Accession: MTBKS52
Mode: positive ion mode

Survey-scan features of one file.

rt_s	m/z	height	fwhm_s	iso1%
908	154.984	3.4e1	4	-
908	284.912	3.4e1	16	-
908	167.988	3.0e1	8	-
908	480.455	1.9e1	5	-
908	535.507	1.5e1	3	-
908	609.614	1.5e1	5	-
908	149.031	1.4e1	4	-
908	680.153	1.3e1	3	-
908	554.430	3.4e1	3	-
908	522.506	3.3e1	19	-
908	313.914	2.3e1	4	-
908	632.622	2.2e1	5	-
908	137.967	2.1e1	3	-
908	485.285	1.7e1	6	-
908	102.508	1.5e1	5	-
908	631.613	1.2e1	6	-
908	626.562	1.1e1	5	-
909	581.587	1.9e1	4	-
909	302.981	2.2e1	10	-
909	602.560	2.1e1	5	-
909	518.471	1.9e1	5	-
909	538.195	1.9e1	12	-
909	224.992	1.4e1	4	-
909	682.141	1.4e1	4	-
909	640.582	1.3e1	4	-
910	100.957	2.6e1	10	-
910	546.508	2.6e1	12	-
910	287.894	2.3e1	5	-
910	621.625	1.9e1	7	-
910	582.229	1.3e1	4	-
910	117.963	3.2e1	18	-
910	524.526	3.1e1	6	-
910	543.196	2.2e1	9	-
910	498.496	2.1e1	3	-
910	483.471	1.7e1	2	-
911	453.784	3.6e1	6	-
911	618.596	2.5e1	14	-
911	512.513	2.1e1	3	-
911	638.651	1.9e1	6	-
911	647.636	1.4e1	4	-
911	109.521	1.4e1	20	-
911	631.601	1.4e1	5	-
911	178.994	1.2e1	11	-
911	241.887	5.1e1	12	-
911	163.993	3.3e1	25	-
911	554.564	2.9e1	6	-
911	634.618	2.9e1	7	-
911	560.518	2.3e1	14	-
911	113.517	1.9e1	8	-
911	635.634	1.5e1	3	-
912	515.355	5.2e1	11	-
912	508.276	3.9e1	5	-
912	562.535	3.7e1	15	-
912	576.558	3.2e1	5	-
912	563.531	1.7e1	7	-
912	470.482	1.7e1	3	-
912	122.966	1.3e1	9	-
912	109.022	1.2e1	9	-
912	245.881	3.7e1	6	-
912	608.607	2.9e1	5	-
912	314.278	2.8e1	3	-
912	300.978	2.5e1	6	-
912	510.400	2.3e1	6	-
912	553.564	1.7e1	3	-
912	647.440	1.7e1	7	-
912	270.095	1.4e1	2	-
913	596.626	2.3e1	5	-
913	551.539	2.2e1	11	-
913	103.958	2.1e1	16	-
913	529.244	2.1e1	6	-
913	616.583	1.9e1	12	-
913	532.489	1.8e1	3	-
913	185.988	1.4e1	3	-
913	154.989	2.8e1	4	-
913	167.994	1.8e1	5	-
913	302.900	1.4e1	3	-
913	128.953	1.3e1	8	-
914	548.515	4.1e1	4	-
914	594.601	3.4e1	7	-
914	579.568	1.8e1	7	-
914	449.268	1.7e1	3	-
914	301.143	1.3e1	7	-
914	126.965	1.2e1	5	-
914	229.141	1.1e1	6	-
914	138.979	3.9e1	7	-
914	284.915	3.6e1	13	-
914	158.967	3.6e1	22	-
914	606.603	2.4e1	4	-
914	516.360	2.2e1	4	-
914	484.488	2.2e1	12	-
914	607.607	2.1e1	6	-
914	125.973	1.8e1	2	-
914	159.972	1.5e1	7	-
915	539.205	4.6e1	5	-
915	101.508	4.5e1	39	-
915	522.507	4.3e1	6	-
915	496.488	3.1e1	6	-
915	604.580	2.8e1	3	-
915	100.960	2.4e1	16	-
915	650.672	1.7e1	5	-
915	645.602	1.4e1	8	-
915	506.254	1.4e1	7	-
915	670.635	1.2e1	4	-
915	625.663	1.2e1	6	-
915	136.025	1.0e1	10	-
915	539.212	5.1e1	7	-
915	566.573	3.3e1	9	-
915	646.629	2.5e1	7	-
915	529.252	2.1e1	5	-
915	537.187	2.1e1	3	-
915	114.973	1.4e1	4	-
915	109.524	1.2e1	3	-
916	453.791	5.1e1	7	-
916	163.995	3.8e1	6	-
916	576.549	3.5e1	5	57
916	620.618	3.4e1	12	-
916	494.810	3.2e1	15	-
916	600.548	2.3e1	6	-
916	630.591	2.1e1	5	-
916	537.534	1.9e1	5	-
916	182.194	1.4e1	10	-
916	652.677	1.3e1	5	-
916	142.992	4.8e1	22	-
916	284.910	3.4e1	6	-
916	698.659	1.2e1	4	-
917	534.505	3.9e1	21	-
917	536.523	3.6e1	16	-
917	658.630	2.5e1	9	-
917	596.613	2.5e1	5	-
917	574.531	2.4e1	4	-
917	273.166	1.7e1	8	-
917	595.589	1.5e1	5	-
917	272.894	1.1e1	4	-
917	578.562	4.6e1	6	-
917	590.566	3.3e1	9	39
917	582.602	2.5e1	7	-
917	286.908	2.1e1	3	-
917	672.646	1.8e1	5	-
917	662.648	1.6e1	10	-
917	304.898	1.3e1	4	-
918	508.487	3.7e1	9	-
918	608.616	3.5e1	8	-
918	623.639	2.0e1	5	-
918	338.341	1.8e1	6	-
918	183.967	1.8e1	5	-
918	282.911	1.4e1	3	-
918	514.539	1.2e1	5	-
918	642.480	1.1e1	4	-
918	101.010	4.4e1	31	-
918	552.553	4.2e1	4	-
918	523.511	2.4e1	15	-
918	715.199	2.1e1	4	-
918	593.593	2.0e1	14	-
918	467.277	2.0e1	9	-
918	518.467	1.9e1	5	-
918	565.568	1.7e1	4	-
918	633.624	1.6e1	5	-
918	499.491	1.2e1	3	-
918	928.257	1.1e1	6	-
919	550.529	4.5e1	5	-
919	548.523	4.1e1	8	-
919	534.501	3.8e1	4	-
919	114.019	2.5e1	5	-
919	540.209	1.8e1	5	-
919	542.562	1.8e1	8	-
919	589.254	1.6e1	4	-
919	289.889	1.6e1	4	-
919	124.965	1.4e1	10	-
919	102.505	1.3e1	4	-
919	532.482	2.6e1	8	-
919	167.987	2.0e1	10	-
919	597.615	1.7e1	5	-
919	561.534	1.1e1	3	-
920	145.957	5.3e1	20	-
920	632.611	3.2e1	9	-
920	110.518	2.6e1	6	-
920	532.492	2.2e1	5	-
920	258.888	2.2e1	3	-
920	611.644	1.6e1	3	-
920	509.503	1.5e1	3	-
920	625.653	1.3e1	3	-
920	422.361	1.3e1	7	-
920	634.623	3.7e1	9	-
920	508.270	3.7e1	19	-
920	158.965	3.4e1	4	-
920	622.634	3.0e1	10	-
920	498.509	2.9e1	6	-
920	642.592	2.4e1	5	-
920	101.968	2.3e1	16	-
920	572.531	1.8e1	5	-
920	623.626	1.7e1	5	-
920	103.960	1.6e1	6	-
921	524.516	4.2e1	13	-
921	559.130	3.7e1	4	-
921	602.569	2.7e1	4	-
921	506.479	2.1e1	5	50
921	659.655	1.7e1	4	-
921	513.515	1.5e1	6	-
921	576.557	3.8e1	3	-
921	453.791	3.7e1	3	-
921	568.583	2.9e1	7	-
921	638.654	2.6e1	13	-
921	549.522	2.4e1	9	-
921	586.532	2.0e1	5	-
921	555.564	1.9e1	5	-
921	581.591	1.6e1	6	-
921	639.667	1.5e1	4	-
922	606.600	4.1e1	14	-
922	520.493	2.9e1	13	-
922	674.663	2.0e1	3	-
922	603.410	1.5e1	2	-
922	539.199	3.7e1	9	-
922	282.912	1.3e1	4	-
923	510.503	4.3e1	25	-
923	512.518	3.1e1	4	-
923	650.654	2.8e1	7	-
923	110.521	2.6e1	22	-
923	967.546	1.7e1	3	-
923	384.283	1.6e1	4	-
923	314.283	1.5e1	4	-
923	538.537	5.0e1	11	-
923	241.891	4.1e1	4	-
923	579.568	2.2e1	6	-
923	651.668	1.9e1	5	-
923	422.355	1.7e1	6	-
923	612.559	1.7e1	7	-
923	109.519	1.4e1	6	-
923	601.548	1.4e1	4	-
923	185.988	1.4e1	5	-
924	576.545	4.5e1	7	-
924	142.991	4.2e1	13	-
924	594.596	4.2e1	7	-
924	529.252	2.8e1	6	-
924	593.583	2.4e1	3	-
924	572.521	2.1e1	4	-
924	532.481	2.1e1	5	-
924	607.606	2.1e1	3	-
924	178.992	1.8e1	3	-
924	457.294	1.6e1	6	-
924	549.533	1.6e1	4	-
924	468.458	1.4e1	3	-
924	300.898	1.4e1	8	-
924	109.021	1.2e1	7	-
924	580.216	1.2e1	8	-
924	675.677	1.1e1	5	-
924	692.616	3.7e1	3	-
924	541.200	3.4e1	5	-
924	508.493	3.3e1	11	-
924	660.642	2.8e1	7	-
924	505.258	2.5e1	4	-
925	580.578	4.5e1	18	-
925	578.569	4.5e1	6	-
925	604.583	3.9e1	4	-
925	546.510	2.6e1	6	-
925	287.894	2.5e1	10	-
925	551.546	2.2e1	4	-
925	662.647	2.0e1	3	-
925	273.173	1.9e1	4	-
925	102.506	1.2e1	7	-
925	526.533	3.0e1	3	-
925	656.617	2.0e1	4	-
926	564.551	5.0e1	22	-
926	616.580	3.0e1	8	-
926	637.652	2.0e1	4	-
926	492.457	2.0e1	8	-
926	156.991	1.7e1	4	-
926	628.583	1.6e1	4	-
926	558.509	1.6e1	8	-
926	590.571	4.5e1	6	-
926	146.982	3.2e1	4	-
926	644.619	2.2e1	4	-
926	589.560	1.4e1	4	-
926	454.447	1.2e1	14	-
926	125.969	1.1e1	4	-
926	451.787	1.1e1	3	-
927	520.482	3.1e1	6	55
927	301.146	1.8e1	4	-
927	651.654	1.4e1	4	-
927	715.185	1.3e1	4	-
927	706.711	1.3e1	6	-
927	591.576	2.9e1	5	-
927	581.584	2.6e1	7	-
927	511.514	2.1e1	9	-
927	154.997	1.8e1	3	-
927	509.505	1.6e1	5	-
927	102.129	1.6e1	9	-
927	147.950	1.4e1	7	-
927	449.271	1.2e1	5	-
928	560.521	3.3e1	17	-
928	568.575	3.1e1	8	-
928	494.814	2.5e1	11	-
928	539.536	2.4e1	16	-
928	577.549	2.2e1	4	-
928	614.557	2.0e1	4	-
928	698.663	1.5e1	4	-
928	273.167	1.5e1	6	-
928	159.970	1.2e1	6	-
928	552.544	5.2e1	9	-
928	427.306	3.9e1	8	-
928	610.627	3.1e1	15	-
928	100.957	2.3e1	4	-
928	676.673	2.2e1	4	-
928	484.500	2.0e1	5	-
928	224.991	1.4e1	7	-
928	406.352	1.1e1	7	-
929	536.524	5.0e1	5	-
929	522.503	4.2e1	13	-
929	542.564	2.2e1	8	-
929	525.527	2.1e1	17	-
929	137.966	2.0e1	4	-
929	547.514	1.3e1	10	-
929	399.300	1.1e1	2	-
930	243.888	5.0e1	9	-
930	165.994	4.9e1	7	-
930	634.631	4.4e1	11	-
930	556.579	2.3e1	4	-
930	674.677	2.1e1	3	-
930	117.965	1.9e1	4	-
930	666.674	1.5e1	3	-
930	110.521	1.9e1	11	-
930	927.273	1.6e1	7	-
930	559.512	1.6e1	7	-
930	125.972	1.5e1	13	-
930	313.904	1.4e1	5	-
930	611.629	1.4e1	6	-
931	554.565	4.5e1	20	-
931	648.646	3.4e1	6	-
931	595.605	2.3e1	8	-
931	338.342	2.0e1	6	-
931	555.559	2.0e1	5	-
931	569.592	1.9e1	10	-
931	532.485	1.9e1	4	-
931	575.537	1.7e1	5	-
931	507.479	1.3e1	7	-
931	539.209	2.6e1	6	-
931	605.575	2.2e1	3	-
931	156.992	1.7e1	4	-
931	511.506	1.6e1	4	-
931	570.603	1.4e1	5	-
932	145.957	4.3e1	11	-
932	534.502	3.9e1	5	-
932	140.964	3.2e1	8	-
932	553.554	2.7e1	8	-
932	704.669	1.3e1	3	-
932	419.317	1.2e1	4	-
932	454.442	1.1e1	4	-
932	241.889	4.2e1	7	-
932	593.594	2.5e1	7	-
932	586.528	2.4e1	2	-
932	494.476	2.2e1	3	-
932	649.658	1.9e1	4	-
932	665.683	1.6e1	7	-
933	508.486	3.7e1	8	-
933	591.568	2.6e1	8	-
933	505.245	2.3e1	3	-
933	640.586	1.8e1	5	-
933	128.953	1.4e1	4	-
933	570.507	1.2e1	4	-
933	546.505	3.1e1	7	-
933	484.490	2.4e1	4	-
933	551.537	2.2e1	5	-
933	117.962	1.7e1	8	-
933	712.678	1.2e1	6	-
933	675.662	1.1e1	5	-
934	510.495	4.2e1	4	-
934	498.502	2.8e1	18	-
934	676.684	2.6e1	7	-
934	593.582	2.5e1	7	-
934	245.880	2.0e1	6	-
934	449.262	1.2e1	3	-
934	453.779	2.7e1	3	-
934	633.636	1.9e1	5	-
934	714.689	1.6e1	11	-
934	601.566	1.1e1	4	-
935	580.586	5.2e1	10	-
935	610.637	3.6e1	5	-
935	664.681	2.8e1	5	-
935	609.619	2.4e1	5	-
935	567.580	2.3e1	3	-
935	619.595	1.8e1	3	-
935	635.644	1.6e1	6	-
935	182.197	1.5e1	6	-
935	100.957	1.5e1	6	-
935	103.955	1.3e1	6	-
935	165.992	4.1e1	5	-
935	241.885	3.5e1	13	-
935	163.991	3.1e1	19	-
935	631.600	2.2e1	7	-
935	513.521	1.8e1	6	-
935	492.461	1.5e1	7	-
935	339.252	1.2e1	5	-
935	661.678	1.2e1	5	-
935	509.485	1.2e1	5	-
936	338.345	3.1e1	3	-
936	616.580	2.8e1	4	-
936	676.663	2.3e1	5	-
936	561.533	1.8e1	3	-
936	128.958	1.6e1	10	-
936	705.488	1.4e1	4	-
936	586.537	2.6e1	5	-
